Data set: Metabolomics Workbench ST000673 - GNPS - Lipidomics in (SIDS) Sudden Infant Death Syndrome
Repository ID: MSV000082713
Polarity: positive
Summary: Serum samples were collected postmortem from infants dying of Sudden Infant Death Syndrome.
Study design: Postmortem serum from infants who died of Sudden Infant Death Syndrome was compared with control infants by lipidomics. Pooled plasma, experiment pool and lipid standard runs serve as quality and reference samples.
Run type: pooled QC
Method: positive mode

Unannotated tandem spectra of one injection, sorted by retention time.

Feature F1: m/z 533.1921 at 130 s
```text
161.096 Th, 148
175.113 Th, 69
231.174 Th, 334
382.184 Th, 999
474.267 Th, 195
533.192 Th, 655
```

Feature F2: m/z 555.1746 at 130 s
```text
404.166 Th, 221
555.174 Th, 999
```

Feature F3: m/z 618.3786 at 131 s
```text
88.113 Th, 703
340.255 Th, 35
497.347 Th, 46
500.154 Th, 38
531.270 Th, 60
558.171 Th, 41
558.436 Th, 62
559.168 Th, 433
616.494 Th, 39
618.374 Th, 999
```

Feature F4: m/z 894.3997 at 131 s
```text
521.139 Th, 68
594.168 Th, 133
638.158 Th, 926
656.170 Th, 83
894.398 Th, 999
```

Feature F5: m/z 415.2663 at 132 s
```text
295.194 Th, 999
355.215 Th, 272
```

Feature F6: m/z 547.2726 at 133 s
```text
59.063 Th, 95
113.097 Th, 36
119.088 Th, 26
146.980 Th, 181
341.305 Th, 77
342.311 Th, 256
443.316 Th, 61
446.107 Th, 48
465.316 Th, 99
487.136 Th, 29
487.262 Th, 67
487.301 Th, 378
488.281 Th, 600
511.309 Th, 32
511.428 Th, 47
529.420 Th, 190
530.258 Th, 182
530.367 Th, 68
531.272 Th, 38
547.269 Th, 999
```

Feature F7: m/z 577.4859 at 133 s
```text
119.087 Th, 31
120.089 Th, 13
121.101 Th, 12
139.113 Th, 22
185.116 Th, 24
263.129 Th, 22
263.242 Th, 14
277.219 Th, 13
279.232 Th, 31
339.232 Th, 13
375.360 Th, 35
391.356 Th, 77
398.198 Th, 16
403.359 Th, 15
435.347 Th, 36
532.278 Th, 87
536.455 Th, 18
541.446 Th, 17
541.464 Th, 44
559.469 Th, 307
577.479 Th, 999
```

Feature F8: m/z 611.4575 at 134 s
```text
295.194 Th, 999
355.218 Th, 92
551.432 Th, 894
558.463 Th, 52
576.469 Th, 169
594.480 Th, 179
```

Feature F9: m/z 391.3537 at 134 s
```text
59.063 Th, 71
149.023 Th, 999
167.033 Th, 100
279.158 Th, 94
391.356 Th, 526
```

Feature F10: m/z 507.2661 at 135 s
```text
283.169 Th, 999
339.231 Th, 576
377.090 Th, 75
378.096 Th, 158
434.173 Th, 509
489.430 Th, 43
490.219 Th, 311
507.264 Th, 446
```

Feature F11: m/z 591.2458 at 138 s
```text
59.064 Th, 415
119.086 Th, 52
275.200 Th, 41
311.219 Th, 158
339.249 Th, 449
474.267 Th, 42
531.204 Th, 44
531.346 Th, 76
532.278 Th, 104
533.338 Th, 47
555.340 Th, 58
556.444 Th, 50
559.387 Th, 85
573.443 Th, 53
574.460 Th, 145
591.247 Th, 999
```

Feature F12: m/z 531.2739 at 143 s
```text
119.086 Th, 367
133.065 Th, 68
157.099 Th, 19
235.148 Th, 40
243.101 Th, 24
261.113 Th, 15
263.126 Th, 65
277.108 Th, 17
279.121 Th, 27
307.118 Th, 46
397.184 Th, 16
397.203 Th, 82
411.179 Th, 74
471.301 Th, 15
472.305 Th, 63
531.271 Th, 999
```

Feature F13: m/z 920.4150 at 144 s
```text
521.138 Th, 53
594.168 Th, 108
638.157 Th, 791
656.170 Th, 58
920.412 Th, 999
```

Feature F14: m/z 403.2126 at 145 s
```text
321.209 Th, 850
343.198 Th, 209
362.240 Th, 80
403.214 Th, 999
```

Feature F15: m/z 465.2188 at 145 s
```text
119.085 Th, 49
131.087 Th, 52
165.048 Th, 47
197.075 Th, 41
220.122 Th, 318
223.148 Th, 237
225.070 Th, 54
235.147 Th, 999
237.159 Th, 167
281.108 Th, 135
299.120 Th, 59
313.136 Th, 57
331.145 Th, 709
361.198 Th, 174
403.206 Th, 68
403.232 Th, 61
404.230 Th, 91
405.218 Th, 99
465.222 Th, 299
```

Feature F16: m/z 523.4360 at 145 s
```text
59.062 Th, 76
88.110 Th, 50
104.109 Th, 58
184.071 Th, 116
191.176 Th, 93
265.212 Th, 45
279.229 Th, 73
283.171 Th, 136
339.228 Th, 209
345.281 Th, 113
363.287 Th, 70
373.324 Th, 53
403.213 Th, 495
463.214 Th, 227
469.406 Th, 177
487.405 Th, 60
487.417 Th, 59
505.421 Th, 999
506.214 Th, 98
506.366 Th, 105
506.437 Th, 70
523.431 Th, 927
```

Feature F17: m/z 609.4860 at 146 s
```text
327.226 Th, 999
609.480 Th, 171
```

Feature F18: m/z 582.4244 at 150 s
```text
184.071 Th, 103
506.362 Th, 49
520.268 Th, 47
524.372 Th, 999
526.185 Th, 93
582.426 Th, 166
```

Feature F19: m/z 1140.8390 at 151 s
```text
487.286 Th, 64
504.307 Th, 159
504.387 Th, 41
546.353 Th, 999
617.183 Th, 45
1140.829 Th, 490
```

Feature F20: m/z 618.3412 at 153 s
```text
88.079 Th, 98
88.114 Th, 999
119.087 Th, 143
263.126 Th, 64
307.110 Th, 48
337.235 Th, 41
339.249 Th, 157
340.252 Th, 153
397.200 Th, 82
411.185 Th, 63
499.152 Th, 43
531.274 Th, 686
545.174 Th, 48
557.191 Th, 44
558.166 Th, 92
559.168 Th, 473
616.198 Th, 41
```

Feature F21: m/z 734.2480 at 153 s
```text
594.169 Th, 123
616.172 Th, 999
617.182 Th, 56
638.160 Th, 444
674.230 Th, 110
```

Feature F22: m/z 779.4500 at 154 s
```text
143.121 Th, 89
143.154 Th, 999
617.178 Th, 65
632.184 Th, 49
659.284 Th, 42
719.290 Th, 64
738.250 Th, 104
779.445 Th, 273
```

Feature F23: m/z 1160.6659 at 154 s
```text
524.370 Th, 999
630.374 Th, 135
1160.676 Th, 177
```

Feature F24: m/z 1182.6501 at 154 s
```text
487.280 Th, 57
545.417 Th, 208
546.354 Th, 999
546.422 Th, 206
617.170 Th, 44
617.196 Th, 44
1182.662 Th, 649
```

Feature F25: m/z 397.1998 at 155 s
```text
59.066 Th, 33
100.110 Th, 60
111.044 Th, 27
117.067 Th, 37
119.086 Th, 404
133.064 Th, 44
133.074 Th, 20
133.103 Th, 40
135.085 Th, 58
151.069 Th, 42
246.189 Th, 27
247.122 Th, 27
263.133 Th, 139
315.233 Th, 183
397.205 Th, 999
```

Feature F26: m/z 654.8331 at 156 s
```text
525.179 Th, 97
526.183 Th, 74
581.241 Th, 321
582.245 Th, 317
637.304 Th, 620
638.307 Th, 999
```

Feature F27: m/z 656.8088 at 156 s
```text
525.176 Th, 69
527.185 Th, 75
581.242 Th, 295
582.243 Th, 99
583.247 Th, 309
584.251 Th, 160
616.175 Th, 243
637.306 Th, 999
638.310 Th, 114
639.309 Th, 891
640.313 Th, 635
654.333 Th, 134
656.808 Th, 280
```

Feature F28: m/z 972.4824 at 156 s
```text
581.243 Th, 155
637.305 Th, 999
638.310 Th, 127
654.332 Th, 307
972.480 Th, 201
```

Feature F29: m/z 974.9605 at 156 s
```text
581.241 Th, 127
637.304 Th, 999
638.307 Th, 186
639.308 Th, 58
654.330 Th, 173
659.286 Th, 746
660.296 Th, 76
974.958 Th, 574
```

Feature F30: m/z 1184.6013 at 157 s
```text
397.200 Th, 52
531.273 Th, 999
548.302 Th, 110
637.302 Th, 86
1184.597 Th, 420
```

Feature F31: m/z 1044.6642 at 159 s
```text
195.123 Th, 226
391.341 Th, 619
408.368 Th, 999
531.273 Th, 45
581.245 Th, 100
637.305 Th, 460
654.334 Th, 169
984.526 Th, 256
```

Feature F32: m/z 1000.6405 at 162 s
```text
151.095 Th, 413
347.315 Th, 524
364.342 Th, 999
616.171 Th, 117
617.173 Th, 89
618.173 Th, 71
637.321 Th, 83
1000.644 Th, 561
```

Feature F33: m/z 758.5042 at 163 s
```text
184.074 Th, 98
741.475 Th, 823
758.504 Th, 999
```

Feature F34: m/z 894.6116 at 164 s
```text
151.096 Th, 398
347.315 Th, 589
364.341 Th, 999
531.276 Th, 167
548.313 Th, 43
553.256 Th, 118
554.267 Th, 106
616.164 Th, 52
638.157 Th, 79
894.612 Th, 254
```

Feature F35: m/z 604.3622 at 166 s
```text
74.099 Th, 190
119.086 Th, 32
243.101 Th, 12
263.126 Th, 15
307.128 Th, 10
323.281 Th, 18
324.275 Th, 14
397.197 Th, 20
531.271 Th, 143
546.351 Th, 12
563.350 Th, 16
569.407 Th, 11
586.454 Th, 10
587.458 Th, 16
604.361 Th, 999
```

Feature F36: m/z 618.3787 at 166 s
```text
88.077 Th, 30
88.114 Th, 362
119.087 Th, 29
397.201 Th, 22
500.152 Th, 17
531.273 Th, 127
559.167 Th, 97
618.376 Th, 999
```

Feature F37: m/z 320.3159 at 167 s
```text
57.074 Th, 44
71.087 Th, 46
89.062 Th, 287
107.072 Th, 917
227.241 Th, 46
303.289 Th, 999
320.318 Th, 415
```

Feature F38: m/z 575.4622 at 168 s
```text
88.114 Th, 7
133.101 Th, 7
293.217 Th, 14
319.255 Th, 11
377.086 Th, 65
377.107 Th, 8
399.344 Th, 8
403.361 Th, 24
407.192 Th, 16
411.158 Th, 8
415.359 Th, 8
433.150 Th, 121
447.347 Th, 13
461.371 Th, 13
515.330 Th, 64
517.330 Th, 9
521.437 Th, 14
539.428 Th, 61
539.452 Th, 23
543.389 Th, 14
557.458 Th, 144
575.465 Th, 999
```

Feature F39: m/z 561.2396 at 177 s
```text
59.064 Th, 6
104.108 Th, 6
146.977 Th, 7
321.285 Th, 13
331.293 Th, 9
356.330 Th, 14
374.979 Th, 7
419.366 Th, 12
431.372 Th, 7
457.200 Th, 18
478.028 Th, 8
499.165 Th, 10
501.112 Th, 39
501.295 Th, 26
502.298 Th, 74
516.959 Th, 8
525.231 Th, 11
525.455 Th, 5
531.307 Th, 5
543.383 Th, 11
543.475 Th, 15
561.237 Th, 999
```

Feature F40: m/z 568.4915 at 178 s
```text
279.233 Th, 41
345.314 Th, 40
399.366 Th, 105
401.342 Th, 47
415.350 Th, 65
417.362 Th, 64
417.377 Th, 92
433.367 Th, 48
457.148 Th, 59
458.152 Th, 43
479.429 Th, 48
487.447 Th, 64
497.433 Th, 242
515.445 Th, 619
533.451 Th, 999
551.461 Th, 542
568.488 Th, 340
```

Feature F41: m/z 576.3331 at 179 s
```text
119.085 Th, 338
263.126 Th, 113
307.120 Th, 56
397.204 Th, 134
411.176 Th, 80
531.274 Th, 999
576.330 Th, 661
```

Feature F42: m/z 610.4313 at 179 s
```text
151.074 Th, 266
175.075 Th, 30
417.372 Th, 720
441.377 Th, 50
482.378 Th, 77
557.380 Th, 209
593.405 Th, 43
610.430 Th, 999
```

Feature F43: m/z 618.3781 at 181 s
```text
88.077 Th, 28
88.113 Th, 317
119.086 Th, 32
435.168 Th, 39
499.160 Th, 19
500.158 Th, 18
531.274 Th, 145
545.275 Th, 18
557.172 Th, 15
558.162 Th, 45
559.170 Th, 253
618.373 Th, 999
```

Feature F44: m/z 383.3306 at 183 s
```text
323.226 Th, 999
383.330 Th, 641
```

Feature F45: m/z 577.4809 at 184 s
```text
391.360 Th, 58
405.371 Th, 53
435.347 Th, 40
463.374 Th, 48
477.397 Th, 19
481.206 Th, 29
517.359 Th, 45
523.440 Th, 24
541.468 Th, 64
559.473 Th, 452
577.477 Th, 999
```

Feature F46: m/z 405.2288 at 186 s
```text
323.225 Th, 999
364.252 Th, 156
405.230 Th, 527
```

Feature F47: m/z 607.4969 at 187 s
```text
323.225 Th, 999
431.383 Th, 60
607.496 Th, 895
```

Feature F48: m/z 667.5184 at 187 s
```text
309.208 Th, 146
323.224 Th, 592
383.246 Th, 78
607.494 Th, 569
667.517 Th, 999
```

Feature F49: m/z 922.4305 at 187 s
```text
521.138 Th, 45
594.168 Th, 100
638.156 Th, 748
656.167 Th, 59
922.427 Th, 999
```

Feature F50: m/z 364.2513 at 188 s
```text
253.251 Th, 47
255.259 Th, 104
323.225 Th, 999
328.294 Th, 48
329.296 Th, 666
347.306 Th, 450
364.249 Th, 154
```

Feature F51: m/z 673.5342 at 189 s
```text
329.241 Th, 999
367.281 Th, 179
389.263 Th, 47
613.497 Th, 54
673.531 Th, 556
```

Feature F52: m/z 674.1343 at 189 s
```text
329.242 Th, 157
330.245 Th, 135
594.167 Th, 62
614.177 Th, 999
616.174 Th, 137
638.158 Th, 203
674.138 Th, 310
```

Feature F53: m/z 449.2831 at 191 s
```text
104.992 Th, 67
307.248 Th, 65
315.234 Th, 50
367.280 Th, 999
389.259 Th, 268
405.265 Th, 51
449.286 Th, 378
```

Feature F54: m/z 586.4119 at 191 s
```text
119.086 Th, 178
273.259 Th, 49
289.254 Th, 79
569.380 Th, 999
586.409 Th, 409
```

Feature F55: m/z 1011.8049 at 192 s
```text
309.208 Th, 36
667.516 Th, 878
727.539 Th, 107
1011.809 Th, 999
```

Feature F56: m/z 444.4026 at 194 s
```text
59.063 Th, 66
83.085 Th, 59
100.113 Th, 809
309.212 Th, 376
310.214 Th, 999
310.307 Th, 91
315.181 Th, 135
323.225 Th, 129
324.230 Th, 453
363.364 Th, 89
367.313 Th, 52
381.368 Th, 212
383.246 Th, 51
384.252 Th, 403
391.357 Th, 54
395.319 Th, 67
409.272 Th, 62
409.367 Th, 221
427.216 Th, 79
427.303 Th, 238
427.375 Th, 175
444.405 Th, 810
```

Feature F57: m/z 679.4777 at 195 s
```text
100.113 Th, 55
184.072 Th, 132
335.126 Th, 66
560.175 Th, 22
617.188 Th, 47
618.182 Th, 117
619.183 Th, 507
619.449 Th, 27
679.474 Th, 999
```

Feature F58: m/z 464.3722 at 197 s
```text
74.098 Th, 396
88.120 Th, 17
137.067 Th, 28
171.142 Th, 43
177.089 Th, 39
223.060 Th, 27
223.067 Th, 31
343.017 Th, 33
391.279 Th, 47
400.355 Th, 24
429.094 Th, 49
429.377 Th, 25
446.357 Th, 38
447.088 Th, 69
447.118 Th, 38
447.388 Th, 25
464.378 Th, 999
```

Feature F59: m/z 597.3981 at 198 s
```text
219.173 Th, 999
562.493 Th, 236
580.503 Th, 69
597.407 Th, 607
```

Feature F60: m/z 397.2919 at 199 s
```text
59.064 Th, 191
88.112 Th, 22
88.116 Th, 13
100.111 Th, 16
102.126 Th, 12
119.090 Th, 13
133.062 Th, 13
155.031 Th, 33
173.042 Th, 73
191.188 Th, 12
197.133 Th, 12
254.152 Th, 14
256.962 Th, 25
267.174 Th, 14
285.163 Th, 70
310.175 Th, 19
337.242 Th, 40
338.205 Th, 32
379.345 Th, 30
379.367 Th, 15
380.312 Th, 20
397.292 Th, 999
```

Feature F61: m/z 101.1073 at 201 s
```text
55.060 Th, 56
56.060 Th, 88
59.063 Th, 500
60.050 Th, 44
84.090 Th, 107
101.109 Th, 999
```

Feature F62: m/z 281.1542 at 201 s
```text
84.081 Th, 40
85.042 Th, 52
98.976 Th, 14
104.999 Th, 14
127.083 Th, 72
136.936 Th, 16
149.022 Th, 17
150.031 Th, 23
151.031 Th, 40
180.065 Th, 13
198.127 Th, 50
198.165 Th, 33
207.096 Th, 27
220.969 Th, 35
222.126 Th, 38
239.150 Th, 91
248.120 Th, 15
251.104 Th, 249
265.125 Th, 144
266.125 Th, 107
281.154 Th, 999
```

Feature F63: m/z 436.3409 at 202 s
```text
71.086 Th, 34
88.116 Th, 25
113.137 Th, 30
149.022 Th, 482
167.034 Th, 113
251.137 Th, 24
279.154 Th, 23
279.164 Th, 49
350.220 Th, 21
353.214 Th, 21
391.280 Th, 513
395.292 Th, 61
401.337 Th, 25
418.365 Th, 65
418.387 Th, 23
418.397 Th, 39
419.298 Th, 39
419.315 Th, 34
419.337 Th, 26
436.339 Th, 999
```
